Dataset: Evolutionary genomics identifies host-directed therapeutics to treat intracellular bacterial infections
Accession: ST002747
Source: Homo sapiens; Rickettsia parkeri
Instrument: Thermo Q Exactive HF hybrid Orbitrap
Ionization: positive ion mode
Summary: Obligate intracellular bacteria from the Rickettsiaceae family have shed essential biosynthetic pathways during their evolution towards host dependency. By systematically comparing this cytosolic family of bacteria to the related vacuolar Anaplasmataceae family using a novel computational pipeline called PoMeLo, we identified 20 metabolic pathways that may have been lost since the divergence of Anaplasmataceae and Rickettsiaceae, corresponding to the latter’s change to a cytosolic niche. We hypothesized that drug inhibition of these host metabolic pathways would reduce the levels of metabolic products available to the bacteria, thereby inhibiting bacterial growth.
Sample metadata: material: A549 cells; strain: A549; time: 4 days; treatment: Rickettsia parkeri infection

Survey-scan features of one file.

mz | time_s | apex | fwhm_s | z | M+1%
1505.1063 | 643 | 8.3e5 | 3 | - | -
1034.9115 | 644 | 3.0e6 | 9 | 1 | 84
850.8209 | 644 | 1.8e6 | 6 | - | -
932.8068 | 644 | 8.7e6 | 7 | 1 | 70
876.8365 | 644 | 4.0e6 | 7 | - | -
548.5038 | 644 | 2.0e6 | 12 | - | -
891.8585 | 644 | 2.0e6 | 9 | - | -
864.8373 | 644 | 1.5e6 | 7 | - | -
878.8455 | 644 | 1.1e6 | 5 | - | -
969.8625 | 644 | 1.1e6 | 11 | - | -
652.6721 | 644 | 9.5e5 | 7 | - | -
369.3517 | 644 | 9.1e5 | 9 | - | -
1060.9260 | 645 | 1.6e6 | 9 | - | -
956.7747 | 645 | 1.4e6 | 7 | - | -
911.7451 | 645 | 1.2e6 | 4 | 1 | 46
563.5036 | 645 | 1.2e6 | 6 | 1 | 43
992.8523 | 645 | 1.1e6 | 9 | - | -
629.5503 | 645 | 9.1e5 | 10 | - | -
509.4931 | 645 | 1.8e6 | 7 | 1 | 38
835.7878 | 645 | 1.5e6 | 8 | - | -
1002.8477 | 645 | 1.0e7 | 13 | 1 | 69
880.7808 | 645 | 9.8e6 | 5 | 1 | 67
535.5087 | 645 | 7.4e6 | 9 | - | -
1028.8634 | 645 | 3.9e6 | 12 | - | -
890.8545 | 645 | 3.1e6 | 9 | - | -
562.5277 | 645 | 1.7e6 | 10 | - | -
841.7261 | 645 | 1.2e6 | 7 | - | -
424.3634 | 645 | 9.3e5 | 18 | - | -
785.7005 | 645 | 8.5e5 | 6 | - | -
877.8417 | 646 | 2.7e6 | 6 | - | -
789.7336 | 646 | 1.2e6 | 9 | 1 | 69
649.5193 | 646 | 9.2e5 | 6 | - | -
947.7454 | 646 | 1.4e6 | 10 | 1 | 73
993.8572 | 646 | 1.2e6 | 10 | - | -
610.5405 | 646 | 1.2e6 | 5 | 1 | 51
589.5197 | 646 | 1.1e6 | 8 | - | -
561.5243 | 647 | 4.5e6 | 9 | - | -
867.7419 | 647 | 3.6e6 | 6 | 1 | 59
990.8452 | 647 | 2.7e6 | 10 | 1 | 63
916.8709 | 647 | 2.7e6 | 7 | - | -
536.5120 | 647 | 2.2e6 | 12 | - | -
812.7192 | 647 | 1.6e6 | 6 | - | -
1010.8548 | 647 | 1.0e6 | 12 | - | -
964.8301 | 647 | 4.5e6 | 13 | 1 | 87
984.8377 | 647 | 3.9e6 | 5 | 1 | 66
1029.8668 | 647 | 3.2e6 | 12 | - | -
811.7154 | 647 | 1.7e6 | 8 | - | -
638.6562 | 647 | 1.6e6 | 9 | - | -
231.7073 | 647 | 1.5e6 | 10 | 2 | 40
809.7701 | 647 | 1.2e6 | 10 | - | -
931.7728 | 648 | 9.5e6 | 9 | - | -
893.7558 | 648 | 3.0e6 | 7 | 1 | 61
902.8503 | 648 | 2.4e6 | 6 | - | -
231.9508 | 648 | 1.6e6 | 10 | - | -
837.7316 | 648 | 1.5e6 | 8 | 1 | 68
1011.8577 | 648 | 1.0e6 | 11 | - | -
638.5718 | 648 | 1.1e6 | 13 | - | -
492.4050 | 648 | 8.9e5 | 7 | - | -
917.8757 | 649 | 1.9e6 | 7 | - | -
903.8573 | 649 | 1.4e6 | 7 | 1 | 41
815.7487 | 649 | 9.2e5 | 10 | - | -
906.7551 | 649 | 3.6e6 | 6 | - | -
231.6999 | 649 | 2.2e6 | 11 | - | -
946.8233 | 649 | 1.1e6 | 7 | 1 | 82
1022.9113 | 650 | 5.5e6 | 10 | 1 | 73
932.7712 | 650 | 4.4e6 | 7 | 1 | 23
766.5811 | 650 | 8.8e5 | 13 | - | -
1036.9266 | 650 | 6.1e6 | 9 | 1 | 66
231.9579 | 650 | 1.1e6 | 12 | - | -
897.8095 | 651 | 1.4e6 | 7 | - | -
752.5657 | 651 | 1.2e6 | 6 | - | -
1017.8657 | 651 | 1.0e6 | 4 | - | -
478.3892 | 651 | 9.9e5 | 11 | - | -
913.7620 | 651 | 7.5e6 | 5 | 1 | 66
966.8877 | 651 | 5.9e6 | 5 | 1 | 78
887.7466 | 651 | 5.4e6 | 4 | 1 | 64
957.7884 | 651 | 4.1e6 | 8 | 1 | 53
939.7764 | 651 | 1.9e6 | 4 | 1 | 57
1018.9179 | 651 | 1.9e6 | 5 | - | -
227.1975 | 651 | 1.5e6 | 6 | 2 | 29
865.7613 | 651 | 1.3e6 | 3 | 1 | 69
919.7713 | 651 | 1.3e6 | 6 | - | -
220.6938 | 651 | 1.2e6 | 5 | - | -
870.7910 | 651 | 1.1e6 | 13 | - | -
589.5554 | 651 | 1.1e6 | 5 | - | -
238.2039 | 651 | 1.1e6 | 9 | - | -
1016.8635 | 651 | 9.7e5 | 5 | - | -
227.4483 | 651 | 9.5e5 | 5 | - | -
1064.9487 | 651 | 8.6e5 | 4 | - | -
563.5400 | 652 | 5.6e6 | 6 | - | -
537.5227 | 652 | 4.8e6 | 5 | 1 | 44
983.8024 | 652 | 1.9e6 | 6 | 1 | 50
962.8464 | 652 | 1.2e6 | 6 | 1 | 68
666.6872 | 652 | 1.1e6 | 13 | - | -
227.2042 | 652 | 9.6e5 | 6 | - | -
1048.9279 | 652 | 2.6e6 | 7 | 1 | 88
609.5245 | 652 | 2.3e6 | 5 | 1 | 41
923.8218 | 652 | 1.9e6 | 7 | 1 | 68
938.8528 | 652 | 1.8e6 | 3 | - | -
964.8736 | 652 | 1.5e6 | 3 | - | -
1056.8840 | 652 | 1.0e6 | 9 | 1 | 54
992.9014 | 652 | 8.3e6 | 5 | 1 | 76
770.6811 | 652 | 1.5e6 | 5 | - | -
892.7814 | 652 | 1.2e6 | 3 | - | -
1019.9205 | 652 | 1.2e6 | 7 | - | -
1062.9411 | 653 | 2.6e6 | 7 | 1 | 76
564.5434 | 653 | 2.3e6 | 7 | - | -
771.6837 | 653 | 1.3e6 | 3 | - | -
891.7727 | 653 | 1.2e6 | 4 | - | -
664.5870 | 653 | 1.1e6 | 12 | - | -
949.8336 | 653 | 1.7e6 | 6 | - | -
794.7595 | 654 | 1.6e6 | 6 | 1 | 58
1055.8820 | 654 | 1.5e6 | 11 | - | -
1088.9569 | 654 | 8.1e5 | 3 | - | -
856.7800 | 654 | 6.8e6 | 6 | 1 | 70
1054.8781 | 655 | 2.2e6 | 11 | - | -
242.1206 | 655 | 1.2e6 | 4 | - | -
894.8481 | 655 | 2.8e6 | 5 | 1 | 68
1074.9403 | 655 | 1.4e6 | 4 | - | -
640.5872 | 655 | 1.4e6 | 3 | - | -
871.7181 | 655 | 1.1e6 | 6 | - | -
876.8803 | 656 | 7.1e6 | 6 | 1 | 54
907.8481 | 656 | 5.7e6 | 7 | 1 | 44
902.9000 | 656 | 3.7e6 | 9 | - | -
877.3338 | 656 | 1.8e6 | 5 | - | -
341.2436 | 656 | 1.4e6 | 4 | - | -
236.7221 | 656 | 1.2e6 | 4 | - | -
551.5034 | 656 | 5.7e6 | 6 | - | -
878.2780 | 656 | 5.7e6 | 4 | 1 | 54
909.8595 | 656 | 1.7e6 | 6 | - | -
875.3057 | 657 | 3.2e6 | 6 | - | -
820.7760 | 657 | 2.9e6 | 11 | - | -
877.2474 | 657 | 2.2e6 | 5 | - | -
852.1964 | 657 | 2.0e6 | 2 | - | -
226.2019 | 657 | 1.7e6 | 9 | - | -
850.3316 | 657 | 1.4e6 | 2 | - | -
258.0977 | 657 | 1.1e6 | 4 | - | -
236.9671 | 657 | 8.2e5 | 5 | - | -
301.7885 | 657 | 7.3e6 | 2 | - | -
855.7405 | 657 | 7.1e6 | 8 | 1 | 47
893.8264 | 657 | 3.3e6 | 5 | - | -
898.7335 | 657 | 1.3e6 | 11 | - | -
225.7071 | 657 | 6.8e6 | 8 | 2 | 21
225.9578 | 657 | 4.8e6 | 8 | - | -
854.7968 | 657 | 4.3e6 | 6 | - | -
945.8562 | 657 | 4.0e6 | 9 | - | -
236.7161 | 657 | 1.1e6 | 7 | - | -
300.1445 | 658 | 2.4e6 | 7 | - | -
902.3193 | 658 | 2.2e6 | 4 | - | -
821.7804 | 658 | 1.7e6 | 10 | - | -
880.8149 | 658 | 1.0e7 | 7 | 1 | 21
225.6999 | 658 | 8.1e6 | 9 | - | -
225.9507 | 658 | 5.4e6 | 9 | - | -
552.5073 | 658 | 2.3e6 | 8 | - | -
228.1050 | 658 | 1.9e6 | 8 | - | -
537.5356 | 658 | 1.7e6 | 7 | - | -
950.8935 | 658 | 1.3e6 | 9 | - | -
301.7953 | 659 | 7.0e6 | 6 | - | -
876.3279 | 659 | 2.1e6 | 4 | - | -
459.3542 | 659 | 2.1e6 | 22 | - | -
1528.4023 | 659 | 1.6e6 | 4 | - | -
393.2311 | 660 | 1.2e6 | 6 | - | -
1326.2766 | 660 | 7.2e6 | 3 | 1 | 93
902.7118 | 660 | 5.5e6 | 7 | - | -
967.8509 | 660 | 4.9e6 | 8 | - | -
668.6344 | 660 | 3.9e6 | 3 | 1 | 47
897.7321 | 660 | 2.2e6 | 11 | - | -
902.3411 | 660 | 1.9e6 | 4 | - | -
675.6784 | 660 | 1.8e6 | 2 | - | -
968.9019 | 660 | 1.6e6 | 5 | 1 | 83
1333.3210 | 660 | 1.6e6 | 2 | 1 | 92
232.4618 | 660 | 1.2e6 | 11 | - | -
1319.2353 | 660 | 8.4e6 | 3 | 1 | 106
1293.2175 | 660 | 4.1e6 | 3 | 1 | 91
806.7593 | 660 | 4.0e6 | 7 | 1 | 63
904.3558 | 660 | 2.6e6 | 6 | 1 | 61
980.9017 | 660 | 2.3e6 | 4 | 1 | 73
923.7481 | 660 | 2.2e6 | 8 | 1 | 76
901.2531 | 660 | 2.0e6 | 6 | 1 | 62
876.3498 | 660 | 1.5e6 | 4 | 1 | 73
605.5484 | 661 | 2.7e6 | 9 | 1 | 38
694.6494 | 661 | 1.3e6 | 3 | 1 | 60
960.8390 | 661 | 6.6e6 | 5 | 1 | 64
575.5034 | 661 | 3.3e6 | 15 | 1 | 39
883.7592 | 661 | 2.5e6 | 6 | - | -
897.8106 | 661 | 2.0e6 | 12 | - | -
1345.2471 | 661 | 1.4e6 | 3 | - | -
631.5662 | 661 | 1.3e6 | 5 | - | -
611.5427 | 661 | 9.0e5 | 13 | - | -
966.8480 | 662 | 6.5e6 | 8 | - | -
348.2016 | 662 | 4.6e6 | 45 | - | -
664.4578 | 662 | 1.9e6 | 12 | - | -
232.2112 | 662 | 1.8e6 | 10 | - | -
629.5512 | 662 | 1.6e6 | 6 | 1 | 57
304.1756 | 662 | 1.3e6 | 6 | - | -
640.5872 | 662 | 9.3e5 | 8 | - | -
889.7617 | 662 | 1.9e6 | 3 | - | -
847.7957 | 662 | 1.5e6 | 6 | - | -
242.1207 | 662 | 1.4e6 | 6 | - | -
482.4052 | 662 | 1.1e6 | 6 | - | -
